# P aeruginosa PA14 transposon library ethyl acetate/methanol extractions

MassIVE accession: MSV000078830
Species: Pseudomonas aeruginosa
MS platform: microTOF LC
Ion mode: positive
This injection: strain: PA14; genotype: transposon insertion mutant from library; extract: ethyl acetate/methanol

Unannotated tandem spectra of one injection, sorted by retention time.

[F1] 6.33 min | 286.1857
186.056 / 100 | 175.065 / 85 | 188.074 / 33 | 147.068 / 19 | 146.063 / 17 | 200.078 / 17 | 199.095 / 15 | 174.059 / 15 | 273.220 / 15 | 187.067 / 13

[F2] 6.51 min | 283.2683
186.056 / 100 | 83.089 / 21 | 163.156 / 19 | 107.088 / 17 | 175.064 / 17 | 188.066 / 15 | 67.053 / 13 | 214.074 / 13 | 239.106 / 12 | 81.074 / 11

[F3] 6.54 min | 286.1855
286.181 / 100 | 186.056 / 92 | 175.064 / 47 | 284.293 / 31 | 176.072 / 18 | 159.070 / 17 | 146.061 / 12 | 187.062 / 11 | 188.073 / 11 | 189.075 / 11

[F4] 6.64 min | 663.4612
495.269 / 100 | 551.327 / 78 | 439.202 / 61 | 383.142 / 41 | 496.270 / 39 | 607.392 / 28 | 552.333 / 23 | 327.076 / 13 | 608.394 / 13 | 440.207 / 11

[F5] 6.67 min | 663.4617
495.266 / 100 | 551.330 / 83 | 383.143 / 54 | 439.205 / 48 | 607.395 / 43 | 496.272 / 38 | 552.333 / 37 | 440.202 / 20 | 384.147 / 16 | 497.274 / 14

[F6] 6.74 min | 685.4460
685.437 / 100 | 354.298 / 2 | 286.195 / 2 | 234.087 / 1 | 575.146 / 1 | 495.265 / 1 | 401.279 / 1 | 548.483 / 1 | 300.307 / 1 | 188.119 / 1

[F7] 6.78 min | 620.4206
620.421 / 100 | 411.151 / 18 | 180.120 / 17 | 240.955 / 17 | 242.951 / 13 | 527.330 / 13 | 157.084 / 13 | 322.210 / 12 | 495.274 / 11 | 577.337 / 11

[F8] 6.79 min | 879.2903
471.103 / 100 | 473.103 / 67 | 172.116 / 37 | 472.121 / 18 | 218.103 / 16 | 474.099 / 13 | 475.097 / 11 | 284.172 / 10 | 314.262 / 10 | 116.058 / 9

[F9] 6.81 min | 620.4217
577.336 / 100 | 242.961 / 70 | 240.968 / 64 | 409.144 / 62 | 579.341 / 60 | 335.105 / 54 | 144.072 / 53 | 286.185 / 40 | 89.061 / 38 | 547.782 / 37

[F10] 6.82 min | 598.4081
133.089 / 100 | 596.295 / 93 | 545.353 / 59 | 399.303 / 57 | 288.183 / 54 | 177.087 / 52 | 237.150 / 49 | 173.081 / 44 | 441.275 / 44 | 284.172 / 41

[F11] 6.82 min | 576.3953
576.387 / 100 | 240.960 / 11 | 479.255 / 9 | 312.198 / 9 | 546.276 / 8 | 446.222 / 8 | 441.342 / 7 | 239.137 / 6 | 302.166 / 6 | 377.200 / 6

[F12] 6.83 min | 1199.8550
537.397 / 100 | 538.400 / 31 | 685.436 / 16 | 539.399 / 11 | 686.438 / 5

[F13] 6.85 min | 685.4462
685.438 / 100 | 625.709 / 1 | 496.268 / 1 | 611.599 / 1 | 147.079 / 1 | 168.012 / 1 | 441.194 / 1 | 328.210 / 1 | 354.286 / 1 | 260.150 / 1

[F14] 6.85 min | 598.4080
598.401 / 100 | 422.230 / 5 | 144.081 / 5 | 166.092 / 4 | 119.088 / 4 | 188.102 / 4 | 253.287 / 4 | 417.216 / 3 | 379.146 / 3 | 258.149 / 3

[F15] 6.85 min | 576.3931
576.391 / 100 | 171.066 / 5 | 148.124 / 5 | 409.144 / 5 | 240.973 / 4 | 283.184 / 4 | 570.236 / 3 | 289.168 / 3 | 242.966 / 3 | 159.103 / 3

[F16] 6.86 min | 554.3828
551.634 / 100 | 185.089 / 73 | 166.084 / 71 | 377.213 / 67 | 513.069 / 63 | 300.208 / 51 | 552.611 / 49 | 551.384 / 47 | 551.544 / 39 | 552.357 / 37

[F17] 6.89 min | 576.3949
409.164 / 100 | 291.198 / 48 | 296.168 / 48 | 211.193 / 40 | 422.243 / 31 | 232.092 / 30 | 501.098 / 30 | 428.303 / 28 | 573.463 / 28

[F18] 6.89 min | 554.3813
554.379 / 100 | 443.540 / 8 | 271.193 / 7 | 183.152 / 6 | 89.085 / 6 | 551.338 / 6 | 276.170 / 6 | 111.116 / 5 | 551.667 / 5 | 377.200 / 5

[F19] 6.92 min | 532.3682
277.156 / 100 | 275.154 / 97 | 217.050 / 90 | 489.367 / 86 | 530.437 / 86 | 258.149 / 76 | 221.116 / 66

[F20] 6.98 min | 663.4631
495.267 / 100 | 551.328 / 74 | 439.204 / 74 | 383.143 / 32 | 607.392 / 28 | 496.269 / 22 | 552.333 / 20 | 440.209 / 16 | 327.083 / 9 | 384.147 / 9

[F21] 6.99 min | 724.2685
685.437 / 100 | 686.441 / 31 | 683.236 / 17 | 684.237 / 9 | 685.235 / 8

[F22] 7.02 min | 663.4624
495.265 / 100 | 551.325 / 54 | 439.205 / 49 | 383.140 / 31 | 552.329 / 29 | 496.267 / 21 | 607.389 / 17 | 384.142 / 13 | 608.392 / 10 | 327.082 / 9

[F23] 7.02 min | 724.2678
685.440 / 100 | 686.440 / 33 | 683.236 / 20 | 685.227 / 11 | 684.233 / 6

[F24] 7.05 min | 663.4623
551.324 / 100 | 495.268 / 88 | 439.203 / 84 | 383.140 / 38 | 496.270 / 36 | 607.392 / 34 | 552.333 / 30 | 327.077 / 20 | 608.392 / 18 | 440.204 / 16

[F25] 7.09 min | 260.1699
175.065 / 100 | 188.070 / 35 | 146.062 / 23 | 258.139 / 18 | 147.069 / 15 | 176.068 / 14 | 189.073 / 12 | 159.071 / 11 | 187.072 / 9 | 186.062 / 8

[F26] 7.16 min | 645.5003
260.170 / 100 | 286.178 / 57 | 315.223 / 52 | 224.131 / 48 | 272.212 / 48 | 643.272 / 45 | 258.145 / 43 | 603.429 / 43 | 643.457 / 43 | 276.149 / 41

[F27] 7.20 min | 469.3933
311.285 / 100 | 368.350 / 48 | 467.381 / 40 | 370.372 / 29 | 183.031 / 28 | 329.319 / 27 | 184.889 / 24 | 369.379 / 23 | 328.318 / 22 | 312.298 / 20

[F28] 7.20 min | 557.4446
557.441 / 100 | 302.179 / 21 | 190.038 / 7 | 204.075 / 7 | 552.011 / 7 | 201.063 / 7 | 300.196 / 6 | 513.472 / 6 | 198.100 / 6 | 536.369 / 6

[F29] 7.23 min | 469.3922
368.354 / 100 | 315.087 / 25 | 288.193 / 24 | 328.322 / 24 | 258.149 / 22 | 300.186 / 22 | 369.350 / 22 | 172.118 / 20 | 260.170 / 20 | 322.118 / 20

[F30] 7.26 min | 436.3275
436.322 / 100 | 380.257 / 13 | 420.292 / 6 | 421.300 / 3 | 351.221 / 2 | 381.263 / 1 | 406.282 / 1 | 324.199 / 1 | 350.216 / 1 | 364.225 / 1

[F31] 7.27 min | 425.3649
423.332 / 100 | 408.301 / 16 | 407.299 / 14 | 391.264 / 10 | 215.130 / 9 | 381.235 / 9 | 120.050 / 8 | 393.283 / 7 | 309.322 / 7 | 355.211 / 7

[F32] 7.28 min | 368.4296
368.426 / 100 | 324.342 / 16 | 218.113 / 9 | 340.330 / 5

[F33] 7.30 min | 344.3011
344.298 / 100 | 328.265 / 20 | 329.275 / 6 | 314.255 / 3 | 330.286 / 3 | 341.396 / 2 | 188.072 / 2 | 148.109 / 2 | 156.111 / 2 | 204.131 / 2

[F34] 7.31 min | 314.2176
314.214 / 100 | 175.062 / 40 | 188.071 / 21 | 174.058 / 20 | 146.059 / 20 | 186.052 / 19 | 159.068 / 13 | 158.068 / 12 | 200.062 / 9 | 202.087 / 9

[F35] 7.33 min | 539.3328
497.280 / 100 | 441.213 / 22 | 286.187 / 21 | 498.283 / 20 | 539.334 / 16 | 499.296 / 15 | 270.186 / 12 | 385.140 / 9 | 302.177 / 7 | 272.202 / 7

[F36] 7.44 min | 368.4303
324.324 / 100 | 284.280 / 78 | 355.872 / 62

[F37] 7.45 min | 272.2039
272.205 / 100 | 159.071 / 55 | 270.188 / 42 | 185.083 / 28 | 173.081 / 23 | 160.075 / 21 | 186.090 / 21 | 172.080 / 20 | 175.059 / 20 | 158.060 / 17

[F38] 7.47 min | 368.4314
368.427 / 100 | 284.312 / 11 | 270.197 / 6 | 119.081 / 6 | 191.906 / 5 | 324.319 / 5 | 232.034 / 4 | 131.089 / 4 | 311.185 / 4

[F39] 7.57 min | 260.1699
260.168 / 100 | 175.063 / 38 | 188.075 / 12 | 147.068 / 8 | 176.067 / 7 | 146.064 / 6 | 162.057 / 6 | 189.083 / 5 | 200.108 / 5 | 133.053 / 4

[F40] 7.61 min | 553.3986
313.184 / 100 | 314.187 / 16 | 553.392 / 14 | 263.201 / 7 | 550.630 / 5 | 312.176 / 4

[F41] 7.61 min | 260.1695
260.167 / 100 | 175.064 / 49 | 176.071 / 14 | 146.062 / 13 | 186.060 / 9 | 147.070 / 9 | 159.071 / 8 | 162.057 / 6 | 188.078 / 6 | 189.075 / 4

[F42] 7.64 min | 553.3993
313.183 / 100 | 314.184 / 18 | 263.198 / 7 | 315.179 / 6 | 550.621 / 4

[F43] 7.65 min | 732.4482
526.269 / 100 | 676.367 / 52 | 258.150 / 44 | 527.280 / 31 | 426.185 / 30 | 508.269 / 26 | 470.214 / 20 | 620.306 / 13 | 370.120 / 13 | 658.389 / 12

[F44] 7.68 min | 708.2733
667.235 / 100 | 669.233 / 39 | 668.238 / 36 | 670.233 / 15 | 333.054 / 9 | 433.125 / 9 | 383.087 / 8 | 299.025 / 8 | 651.210 / 8 | 317.045 / 7

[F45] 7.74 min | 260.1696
175.062 / 100 | 147.067 / 32 | 258.149 / 27 | 186.059 / 23 | 146.063 / 16 | 188.071 / 15 | 176.065 / 11 | 202.089 / 10 | 119.075 / 9 | 197.822 / 8

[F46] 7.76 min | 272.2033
272.202 / 100 | 159.070 / 36 | 270.189 / 32 | 186.090 / 19 | 184.076 / 15 | 175.067 / 15 | 185.082 / 14 | 168.077 / 13 | 188.070 / 12 | 172.075 / 11

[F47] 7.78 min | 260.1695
260.166 / 100 | 175.063 / 47 | 147.067 / 11 | 188.070 / 10 | 176.063 / 8 | 258.152 / 6 | 130.062 / 5 | 162.055 / 5 | 172.076 / 5 | 186.056 / 5

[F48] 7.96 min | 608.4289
606.895 / 100 | 576.386 / 76 | 314.228 / 74 | 264.216 / 71 | 271.119 / 61 | 542.217 / 58 | 379.159 / 55 | 171.024 / 50 | 605.097 / 34

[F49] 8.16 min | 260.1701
175.064 / 100 | 186.053 / 21 | 147.067 / 17 | 146.059 / 17 | 188.073 / 13 | 172.080 / 13 | 176.070 / 9 | 258.152 / 7 | 214.116 / 6 | 200.115 / 5

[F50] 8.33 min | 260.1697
260.167 / 100 | 175.063 / 45 | 146.059 / 15 | 176.068 / 13 | 188.069 / 11 | 159.068 / 10 | 130.064 / 8 | 202.086 / 7 | 147.065 / 5 | 131.067 / 5

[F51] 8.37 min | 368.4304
368.428 / 100 | 324.333 / 10

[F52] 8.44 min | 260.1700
260.167 / 100 | 175.064 / 70 | 147.073 / 15 | 146.060 / 13 | 159.067 / 9 | 188.072 / 8 | 176.071 / 8 | 130.066 / 7 | 172.076 / 7 | 189.081 / 5

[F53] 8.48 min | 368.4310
324.332 / 100

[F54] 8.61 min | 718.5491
577.520 / 100 | 578.528 / 65 | 95.084 / 20 | 265.256 / 17 | 339.289 / 14 | 575.516 / 12 | 579.527 / 10 | 239.247 / 10 | 308.291 / 10 | 123.114 / 8
